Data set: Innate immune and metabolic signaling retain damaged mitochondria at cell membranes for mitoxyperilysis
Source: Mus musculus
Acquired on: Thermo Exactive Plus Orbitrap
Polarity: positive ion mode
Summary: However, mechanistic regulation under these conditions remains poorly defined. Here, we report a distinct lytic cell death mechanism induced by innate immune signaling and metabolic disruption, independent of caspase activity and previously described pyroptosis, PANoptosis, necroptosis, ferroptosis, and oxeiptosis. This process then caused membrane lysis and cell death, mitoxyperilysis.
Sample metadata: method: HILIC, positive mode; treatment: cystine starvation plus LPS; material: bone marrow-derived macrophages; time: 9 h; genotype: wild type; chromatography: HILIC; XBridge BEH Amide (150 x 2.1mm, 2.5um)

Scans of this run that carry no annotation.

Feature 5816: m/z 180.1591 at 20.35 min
52.999 <9500>
53.894 <9852>
59.964 <9999>
61.018 <8780>
63.983 <9001>

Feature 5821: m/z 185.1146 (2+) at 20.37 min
60.081 <97>
61.084 <218>
65.458 <86>
87.100 <1965>
90.931 <89>
107.455 <85>
120.285 <93>
125.000 <857>
126.003 <232>
138.686 <94>
159.589 <134>
171.104 <100>
171.191 <103>
185.115 <9999>

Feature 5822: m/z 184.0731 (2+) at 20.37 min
60.014 <55>
60.081 <1216>
71.073 <115>
86.096 <5493>
98.984 <203>
104.107 <174>
125.000 <3735>
184.073 <9999>

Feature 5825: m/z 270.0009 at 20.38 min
104.992 <9999>
105.996 <4855>
142.047 <119>

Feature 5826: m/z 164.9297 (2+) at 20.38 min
62.982 <3801>
119.019 <111>
120.966 <216>
142.035 <135>
164.930 <9999>

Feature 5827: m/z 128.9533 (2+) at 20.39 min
62.982 <2424>
84.081 <224>
128.953 <9999>

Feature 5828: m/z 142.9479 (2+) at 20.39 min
55.054 <164>
57.070 <151>
58.073 <210>
59.049 <172>
71.060 <138>
72.937 <146>
83.086 <157>
84.803 <138>
95.073 <142>
97.101 <326>
124.937 <9999>
125.107 <1003>
142.948 <7065>
161.256 <148>

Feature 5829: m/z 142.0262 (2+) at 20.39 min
55.055 <4655>
57.070 <9999>
60.045 <1066>
83.085 <1187>
87.383 <197>
101.096 <615>
103.328 <211>
116.716 <246>
118.967 <1488>
119.019 <351>
128.158 <226>
142.026 <3017>
159.551 <197>
163.191 <200>

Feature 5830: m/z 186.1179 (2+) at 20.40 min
86.096 <170>
124.937 <9999>
142.948 <308>
167.980 <364>
186.118 <514>

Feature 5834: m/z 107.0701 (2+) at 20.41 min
50.701 <152>
53.858 <172>
56.050 <152>
60.193 <154>
63.044 <486>
65.200 <214>
65.841 <170>
66.473 <182>
67.322 <202>
69.715 <185>
80.455 <181>
89.060 <9999>
112.920 <200>

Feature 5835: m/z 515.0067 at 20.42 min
104.992 <9999>
186.912 <157>
186.995 <6987>
268.914 <242>
268.998 <430>

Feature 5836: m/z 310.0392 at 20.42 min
86.096 <564>
104.992 <987>
124.937 <181>
168.964 <9999>
190.946 <156>
228.037 <2096>

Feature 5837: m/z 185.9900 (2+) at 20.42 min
86.096 <228>
124.937 <9999>
127.004 <145>
142.948 <406>
167.980 <343>
185.990 <233>

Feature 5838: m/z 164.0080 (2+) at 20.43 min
57.070 <483>
58.073 <536>
62.982 <255>
89.060 <345>
90.063 <362>
120.003 <387>
120.966 <9999>
164.008 <384>

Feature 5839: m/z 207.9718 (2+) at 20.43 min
62.982 <900>
86.096 <83>
104.008 <366>
106.024 <6142>
148.935 <4777>
148.986 <289>
164.930 <2907>
165.964 <210>
167.980 <118>
187.946 <101>
189.961 <392>
205.956 <160>
207.972 <9999>

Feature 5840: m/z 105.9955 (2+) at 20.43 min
51.327 <632>
60.045 <9999>
64.927 <1479>
67.988 <698>
72.044 <6576>
73.818 <745>
74.095 <719>
80.835 <603>
85.944 <694>
88.039 <1240>
92.422 <718>
102.870 <668>
123.082 <634>
124.421 <838>

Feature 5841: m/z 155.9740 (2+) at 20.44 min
58.065 <650>
70.958 <2250>
72.937 <539>
83.060 <296>
88.968 <1143>
90.948 <586>
95.060 <571>
110.071 <9999>
111.984 <2939>
129.995 <654>
132.958 <6450>
150.969 <8339>
155.974 <780>
173.985 <510>

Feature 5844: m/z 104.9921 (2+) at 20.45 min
50.591 <8732>
55.667 <8491>
63.221 <8783>
66.810 <9287>
73.315 <8390>
74.334 <9130>
78.001 <8390>
88.683 <8329>
91.621 <9999>
96.276 <9556>
103.448 <9287>
112.124 <8648>
120.530 <9954>
120.999 <9478>

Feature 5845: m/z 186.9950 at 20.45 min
88.022 <229>
104.992 <9999>

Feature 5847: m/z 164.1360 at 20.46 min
55.055 <102>
57.070 <413>
58.074 <560>
62.982 <280>
89.060 <561>
90.063 <345>
102.099 <119>
120.003 <380>
120.966 <9999>

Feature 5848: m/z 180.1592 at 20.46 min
76.892 <9838>
107.070 <9999>
108.943 <9139>
120.954 <9440>
130.063 <9756>
171.818 <8937>
177.827 <9207>

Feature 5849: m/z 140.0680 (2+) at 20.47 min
56.965 <329>
74.096 <4267>
96.078 <50>
98.975 <2474>
114.089 <796>
116.972 <341>
116.986 <1979>
134.996 <1096>
140.068 <9999>
153.007 <149>

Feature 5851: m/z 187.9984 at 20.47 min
62.941 <125>
84.089 <187>
88.022 <874>
89.025 <214>
104.992 <9999>
105.996 <8515>
124.938 <187>
126.942 <795>

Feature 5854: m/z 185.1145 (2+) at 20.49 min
60.081 <159>
61.084 <245>
82.631 <110>
86.096 <156>
87.100 <3081>
119.016 <104>
125.000 <1664>
126.003 <1010>
129.008 <133>
132.586 <114>
154.181 <106>
165.070 <129>
185.115 <9999>
192.922 <114>

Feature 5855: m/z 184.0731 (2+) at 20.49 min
60.081 <1163>
71.073 <146>
86.096 <5649>
98.984 <214>
104.107 <155>
125.000 <3916>
184.073 <9999>

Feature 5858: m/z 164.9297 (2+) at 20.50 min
62.982 <3781>
119.019 <215>
120.966 <293>
142.035 <287>
164.930 <9999>

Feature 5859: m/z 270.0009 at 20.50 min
104.992 <9999>
105.996 <4812>
139.002 <276>
140.006 <197>
142.047 <105>

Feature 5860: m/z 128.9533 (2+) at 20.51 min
55.055 <55>
61.974 <56>
62.982 <2578>
68.997 <55>
84.044 <59>
84.081 <244>
128.953 <9999>

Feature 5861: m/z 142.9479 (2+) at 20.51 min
55.054 <349>
57.070 <251>
58.073 <239>
71.060 <201>
83.086 <166>
85.065 <178>
88.550 <166>
91.623 <228>
97.101 <322>
115.087 <273>
124.189 <172>
124.937 <9999>
125.107 <988>
142.948 <5663>

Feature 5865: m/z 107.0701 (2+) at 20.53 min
54.840 <202>
62.686 <223>
63.044 <514>
66.877 <195>
68.418 <259>
70.784 <263>
73.396 <229>
77.924 <235>
89.060 <9999>
93.774 <235>
93.791 <235>
107.070 <361>

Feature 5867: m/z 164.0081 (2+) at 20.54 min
55.055 <129>
56.058 <283>
57.070 <565>
58.073 <554>
62.982 <307>
89.060 <636>
90.063 <517>
102.099 <223>
120.003 <303>
120.966 <9999>
164.008 <481>

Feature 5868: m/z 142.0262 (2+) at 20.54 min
55.055 <4580>
57.070 <9999>
60.045 <991>
83.085 <882>
86.060 <200>
90.176 <199>
100.971 <202>
101.096 <207>
114.092 <246>
118.967 <1816>
119.019 <426>
125.252 <212>
142.026 <2754>
159.488 <211>

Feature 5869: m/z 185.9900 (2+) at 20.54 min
60.081 <122>
86.096 <490>
124.937 <9999>
126.055 <179>
127.004 <412>
138.055 <655>
142.948 <404>
144.066 <330>
167.980 <371>
185.990 <228>

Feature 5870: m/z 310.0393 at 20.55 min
86.096 <602>
104.992 <486>
124.937 <164>
168.964 <9999>
190.945 <204>
228.037 <2109>

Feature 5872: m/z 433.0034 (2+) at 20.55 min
57.070 <570>
71.086 <911>
85.101 <611>
104.992 <9999>
149.023 <790>
186.912 <180>
186.995 <2221>
204.922 <133>
268.915 <149>

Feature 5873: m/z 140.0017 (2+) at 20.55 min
56.965 <1528>
74.096 <3816>
98.975 <9999>
114.089 <729>
116.986 <8871>
134.996 <4921>
153.007 <732>

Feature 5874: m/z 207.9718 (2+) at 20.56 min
62.982 <933>
86.096 <103>
104.008 <276>
106.024 <6264>
132.902 <94>
148.935 <5371>
148.986 <1232>
155.887 <82>
164.930 <3615>
168.220 <101>
187.947 <92>
189.961 <142>
205.956 <132>
207.972 <9999>

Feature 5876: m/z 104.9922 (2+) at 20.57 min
50.875 <5590>
59.169 <7250>
59.917 <5707>
60.385 <5961>
61.751 <5786>
72.805 <6689>
73.173 <6576>
77.121 <6425>
77.510 <6479>
79.737 <6713>
87.044 <9999>
100.790 <7245>
109.565 <7148>

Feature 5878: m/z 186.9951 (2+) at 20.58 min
83.085 <257>
88.022 <1399>
104.992 <9999>
124.937 <195>

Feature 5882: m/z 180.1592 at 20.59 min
55.919 <5405>
78.912 <6402>
99.055 <9999>
99.092 <8248>
110.904 <6807>

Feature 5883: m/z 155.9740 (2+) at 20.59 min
58.065 <415>
70.958 <1581>
72.937 <320>
83.060 <301>
88.968 <726>
90.948 <318>
95.060 <612>
110.071 <9999>
111.984 <1933>
129.995 <502>
132.958 <4152>
150.969 <5703>
155.974 <494>
173.985 <346>

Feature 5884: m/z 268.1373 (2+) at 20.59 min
112.037 <543>
137.069 <2116>
151.095 <1045>
179.090 <3891>
180.074 <1432>
197.101 <951>
207.085 <484>
208.106 <9999>
209.090 <2263>
226.116 <551>
233.101 <1242>
250.127 <3437>
251.111 <3530>
268.138 <3249>

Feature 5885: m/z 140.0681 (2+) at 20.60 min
56.965 <1546>
74.096 <3374>
98.975 <9999>
114.089 <618>
116.986 <8842>
134.996 <4829>
140.068 <7631>
153.007 <491>

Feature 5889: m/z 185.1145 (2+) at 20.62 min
60.081 <916>
61.084 <1074>
72.076 <120>
86.096 <314>
87.100 <9999>
98.984 <344>
105.110 <198>
125.000 <4272>
126.003 <2467>
185.115 <8419>

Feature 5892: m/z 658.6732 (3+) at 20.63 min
136.076 <6806>
216.134 <5371>
312.177 <3486>
411.245 <3847>
423.246 <4292>
440.272 <7568>
539.341 <9999>
611.361 <3589>
652.425 <4072>
739.456 <7807>
740.459 <3444>
836.508 <4834>
893.530 <4421>
980.562 <4548>

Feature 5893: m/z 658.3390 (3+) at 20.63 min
136.076 <6020>
216.134 <5693>
303.213 <3244>
312.177 <3471>
411.246 <4694>
423.245 <3762>
440.273 <7499>
539.341 <9999>
611.361 <3701>
652.425 <4130>
739.456 <7323>
836.507 <4919>
893.530 <4030>
980.561 <3908>

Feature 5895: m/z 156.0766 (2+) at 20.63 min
58.065 <413>
70.958 <1123>
72.937 <252>
83.060 <319>
88.968 <473>
90.948 <264>
95.060 <665>
110.071 <9999>
111.984 <1361>
129.995 <438>
132.958 <3076>
150.969 <4450>
156.077 <2095>
173.985 <245>

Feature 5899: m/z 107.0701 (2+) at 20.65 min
52.204 <265>
52.550 <249>
59.136 <237>
61.598 <286>
63.044 <555>
65.987 <297>
67.672 <267>
79.060 <266>
89.060 <9999>
89.532 <273>
91.877 <303>
98.586 <300>

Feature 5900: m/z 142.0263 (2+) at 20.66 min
55.055 <4394>
57.070 <9999>
59.041 <199>
59.060 <242>
60.045 <1198>
83.085 <1232>
100.971 <263>
101.096 <413>
118.967 <2367>
119.019 <943>
124.075 <211>
135.633 <219>
142.026 <3835>
143.716 <215>

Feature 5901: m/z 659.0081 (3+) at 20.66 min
136.076 <8022>
216.134 <7216>
277.140 <4355>
312.177 <5170>
411.245 <4628>
423.245 <4558>
440.272 <8676>
539.341 <9999>
540.344 <4716>
652.424 <4448>
739.456 <6728>
740.459 <5253>
836.508 <4860>
893.530 <4196>

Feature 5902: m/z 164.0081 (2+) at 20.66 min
55.054 <313>
56.058 <319>
57.070 <727>
58.073 <890>
89.060 <828>
90.063 <733>
102.099 <296>
107.070 <200>
120.966 <9999>
164.008 <459>

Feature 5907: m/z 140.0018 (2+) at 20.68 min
56.965 <1527>
57.935 <216>
74.096 <7546>
98.071 <275>
98.975 <9999>
114.089 <1265>
116.972 <2309>
116.986 <8716>
134.996 <4689>
153.007 <524>

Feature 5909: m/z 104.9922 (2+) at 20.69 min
57.873 <7528>
62.009 <7163>
65.591 <6985>
73.070 <7493>
75.225 <7043>
80.271 <7203>
89.169 <7782>
89.856 <8588>
91.208 <7555>
92.407 <7448>
92.502 <7564>
96.148 <7488>
104.993 <9999>
110.286 <7314>

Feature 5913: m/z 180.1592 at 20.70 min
61.960 <3142>
76.075 <3705>
78.968 <3846>
99.055 <4551>
99.092 <9999>
108.919 <3809>
157.863 <4446>
158.159 <4422>
169.128 <4491>

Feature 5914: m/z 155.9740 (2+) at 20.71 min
58.065 <258>
70.958 <854>
72.937 <249>
83.060 <298>
88.968 <384>
90.948 <225>
95.060 <612>
110.071 <9999>
111.984 <1206>
129.995 <307>
132.958 <2639>
150.969 <3320>
155.974 <262>
173.985 <236>

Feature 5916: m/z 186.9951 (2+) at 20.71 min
55.055 <184>
67.054 <136>
83.085 <1915>
84.081 <651>
87.100 <148>
88.022 <7841>
98.984 <466>
104.992 <9999>
105.048 <523>
109.101 <487>
124.938 <273>
127.004 <158>
139.059 <140>
142.068 <216>

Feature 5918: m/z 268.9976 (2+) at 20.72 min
57.070 <869>
68.997 <211>
104.992 <9999>
111.008 <858>
139.003 <4221>
157.013 <1382>
186.912 <230>
186.995 <166>
209.109 <223>
251.179 <132>

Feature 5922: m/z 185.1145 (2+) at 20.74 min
60.081 <999>
61.078 <170>
61.084 <1251>
86.096 <258>
87.100 <9999>
98.984 <208>
105.110 <250>
125.000 <4383>
126.003 <2557>
185.115 <3998>

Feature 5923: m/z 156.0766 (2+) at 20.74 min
58.065 <252>
70.958 <688>
72.937 <166>
83.060 <314>
88.968 <301>
90.948 <139>
93.045 <145>
95.060 <622>
110.071 <9999>
111.984 <843>
129.995 <204>
132.958 <1966>
150.969 <2206>
156.077 <1931>

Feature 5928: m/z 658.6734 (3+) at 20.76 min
136.076 <8476>
138.055 <6855>
216.134 <6664>
277.140 <3789>
312.177 <3396>
411.245 <5039>
440.272 <6757>
539.342 <9999>
611.361 <4177>
652.423 <3569>
739.455 <9008>
740.459 <3672>
836.507 <6323>
893.529 <5810>

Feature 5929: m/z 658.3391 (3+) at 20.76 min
136.076 <4958>
138.055 <9999>
168.066 <4440>
204.087 <3449>
216.134 <4650>
274.092 <3618>
277.140 <3540>
440.272 <6313>
539.342 <8554>
652.424 <3405>
739.455 <8217>
836.508 <4697>
893.527 <4091>
980.565 <4873>

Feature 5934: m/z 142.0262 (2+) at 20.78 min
55.055 <5746>
57.070 <9999>
59.930 <251>
60.045 <682>
63.668 <256>
83.085 <1479>
101.096 <642>
114.091 <275>
116.972 <314>
118.967 <2403>
119.019 <495>
142.026 <3703>
157.685 <273>
159.700 <259>

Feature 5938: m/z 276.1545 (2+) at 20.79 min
70.065 <352>
84.044 <883>
84.081 <9999>
85.084 <2195>
101.107 <515>
129.102 <1123>
130.050 <1260>
130.086 <5795>
147.113 <2092>
167.118 <1622>
172.000 <314>
175.119 <323>
213.123 <1293>
259.128 <1020>

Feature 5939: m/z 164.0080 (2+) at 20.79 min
55.054 <431>
56.058 <401>
57.070 <1242>
58.073 <1047>
89.060 <986>
90.063 <810>
102.099 <203>
120.966 <9999>
122.964 <104>
144.946 <102>
164.008 <457>

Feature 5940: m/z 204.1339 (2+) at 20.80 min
84.044 <118>
84.081 <9999>
101.107 <159>
126.055 <220>
129.102 <881>
138.055 <232>
170.081 <138>
187.108 <1427>
204.134 <622>

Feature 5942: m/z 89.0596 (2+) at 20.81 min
51.950 <218>
53.831 <301>
58.029 <1373>
58.452 <225>
68.889 <204>
71.069 <355>
72.044 <1276>
72.081 <594>
73.025 <217>
77.711 <247>
81.773 <206>
89.060 <9999>
101.266 <312>
107.167 <279>

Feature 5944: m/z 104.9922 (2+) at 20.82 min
53.824 <2001>
54.635 <1670>
61.029 <2296>
67.883 <2181>
68.370 <1980>
72.800 <1921>
73.768 <2031>
87.044 <9999>
89.093 <2075>
109.236 <2005>
110.218 <2346>

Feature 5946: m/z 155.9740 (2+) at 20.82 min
58.065 <221>
70.958 <546>
72.937 <126>
83.060 <283>
88.968 <227>
93.045 <129>
95.060 <677>
110.071 <9999>
111.984 <681>
129.995 <189>
132.958 <1341>
150.969 <1766>
155.974 <159>
173.985 <122>

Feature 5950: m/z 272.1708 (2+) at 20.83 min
60.056 <1921>
70.065 <9999>
112.087 <2438>
116.070 <3281>
168.006 <8900>
168.990 <1889>
175.119 <5244>
181.986 <1247>
184.001 <1164>
186.017 <2146>
196.013 <4782>
213.123 <2807>
255.145 <2590>
272.171 <6493>

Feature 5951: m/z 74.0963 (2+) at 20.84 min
56.050 <445>
57.034 <472>
57.045 <64>
74.096 <9999>

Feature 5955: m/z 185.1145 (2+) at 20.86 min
60.081 <855>
61.078 <156>
61.084 <1246>
72.076 <163>
86.096 <382>
87.100 <9999>
98.984 <281>
105.110 <275>
125.000 <4656>
126.003 <2640>
185.115 <4385>

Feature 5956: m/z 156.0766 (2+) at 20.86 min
58.065 <175>
70.958 <482>
72.937 <151>
83.060 <316>
88.968 <169>
90.948 <110>
93.045 <170>
95.060 <624>
110.071 <9999>
111.984 <639>
129.995 <141>
132.958 <1422>
150.969 <1567>
156.077 <2092>

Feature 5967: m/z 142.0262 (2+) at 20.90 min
55.055 <3982>
57.070 <9999>
59.049 <269>
59.931 <238>
60.045 <961>
80.296 <187>
83.085 <1293>
90.101 <222>
101.096 <393>
117.923 <260>
118.967 <2751>
119.019 <259>
120.260 <210>
142.027 <2793>

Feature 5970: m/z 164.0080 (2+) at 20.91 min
55.054 <414>
56.058 <587>
57.070 <1166>
58.073 <1243>
84.089 <152>
89.060 <1161>
90.063 <944>
102.099 <142>
107.070 <169>
108.074 <239>
120.966 <9999>
122.964 <177>
138.976 <123>
164.008 <243>

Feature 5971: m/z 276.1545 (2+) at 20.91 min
70.065 <418>
84.044 <1052>
84.081 <9999>
85.084 <1577>
101.107 <338>
129.102 <879>
130.050 <1352>
130.086 <6591>
147.113 <2588>
167.118 <1780>
171.999 <415>
175.119 <551>
213.123 <1648>
259.128 <1214>

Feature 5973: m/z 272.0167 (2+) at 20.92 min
60.056 <1385>
70.065 <7162>
112.087 <1874>
116.071 <2583>
165.991 <1078>
168.007 <9999>
168.991 <2438>
175.119 <4094>
181.986 <1221>
184.001 <1085>
186.017 <2468>
196.013 <4118>
213.123 <2307>
255.145 <2008>

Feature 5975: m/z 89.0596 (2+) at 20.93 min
50.166 <199>
58.029 <520>
71.068 <464>
72.044 <1055>
72.081 <874>
73.970 <197>
78.444 <183>
81.701 <180>
87.312 <201>
89.060 <9999>
94.207 <226>
98.274 <187>
100.731 <190>
107.070 <206>

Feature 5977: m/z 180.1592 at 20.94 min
63.028 <6334>
67.928 <6453>
106.024 <8218>
118.152 <7167>
121.151 <6780>
139.016 <9265>
139.022 <9999>
162.984 <9186>

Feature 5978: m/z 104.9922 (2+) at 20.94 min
52.315 <1806>
58.499 <1798>
59.697 <1929>
61.280 <1815>
71.502 <1950>
71.903 <2126>
74.673 <2181>
87.044 <9999>
96.976 <2104>
101.941 <2218>

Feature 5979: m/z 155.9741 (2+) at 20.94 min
58.065 <135>
70.958 <720>
72.937 <188>
83.060 <262>
88.968 <329>
90.948 <138>
95.060 <644>
110.071 <9999>
111.984 <793>
129.995 <231>
132.958 <1977>
150.969 <2512>
155.974 <193>
173.985 <152>

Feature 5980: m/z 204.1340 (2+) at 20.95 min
84.044 <322>
84.081 <9999>
101.107 <263>
126.055 <434>
129.102 <899>
138.055 <339>
144.066 <134>
187.108 <1500>
204.134 <620>

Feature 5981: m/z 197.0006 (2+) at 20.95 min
70.958 <1207>
72.937 <307>
88.968 <577>
90.948 <295>
111.984 <6503>
113.964 <469>
114.947 <343>
129.995 <2398>
132.958 <5493>
149.972 <193>
150.969 <9999>
155.974 <8261>
168.979 <316>
173.985 <7963>

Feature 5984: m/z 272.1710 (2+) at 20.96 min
60.056 <1171>
70.065 <7045>
112.087 <1460>
116.071 <2367>
165.991 <1042>
168.007 <9999>
168.991 <2165>
175.119 <3510>
181.986 <1511>
186.017 <2727>
196.013 <4389>
213.123 <1988>
255.145 <2085>
272.171 <4279>

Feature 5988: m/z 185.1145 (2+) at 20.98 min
60.081 <1032>
61.084 <1200>
86.096 <314>
87.100 <9999>
98.984 <312>
105.110 <282>
125.000 <4347>
126.003 <2895>
185.115 <5294>

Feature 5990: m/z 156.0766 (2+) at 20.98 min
58.065 <158>
70.958 <851>
72.937 <217>
83.060 <357>
88.968 <318>
90.948 <161>
93.045 <171>
95.060 <598>
110.071 <9999>
111.984 <954>
129.995 <215>
132.958 <2269>
150.969 <2593>
156.077 <2088>

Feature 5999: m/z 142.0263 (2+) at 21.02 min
55.055 <3989>
57.070 <9999>
59.049 <244>
60.045 <742>
83.085 <813>
98.834 <189>
99.128 <184>
101.096 <951>
118.967 <2973>
129.723 <183>
130.215 <173>
134.908 <173>
142.026 <2732>
156.297 <203>

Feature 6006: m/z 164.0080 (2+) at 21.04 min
55.055 <682>
56.058 <755>
57.070 <1680>
58.074 <1307>
84.089 <166>
89.060 <1594>
90.063 <1670>
102.100 <532>
107.070 <300>
108.074 <149>
120.966 <9999>
140.991 <288>
164.009 <181>
182.596 <161>

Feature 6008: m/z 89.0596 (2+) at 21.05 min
51.440 <215>
51.860 <252>
52.554 <211>
53.078 <201>
55.935 <225>
58.029 <1250>
63.893 <215>
71.069 <275>
72.044 <637>
72.081 <591>
81.347 <238>
89.060 <9999>
94.555 <254>
108.090 <217>

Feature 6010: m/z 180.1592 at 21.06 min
119.022 <9999>
134.918 <9726>
137.124 <9838>

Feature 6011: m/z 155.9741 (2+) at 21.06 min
58.065 <141>
70.958 <723>
72.937 <164>
83.060 <289>
88.968 <262>
93.045 <140>
95.060 <652>
110.071 <9999>
111.984 <881>
129.995 <214>
132.958 <2074>
150.969 <2386>
155.974 <223>
173.985 <140>

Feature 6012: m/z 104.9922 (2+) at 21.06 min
55.465 <1828>
58.802 <1833>
61.575 <1911>
62.259 <2012>
64.752 <1815>
74.365 <1761>
80.411 <1866>
80.781 <1937>
81.672 <2066>
87.044 <9999>
88.076 <2241>
90.919 <2037>
100.701 <2253>
124.054 <2184>
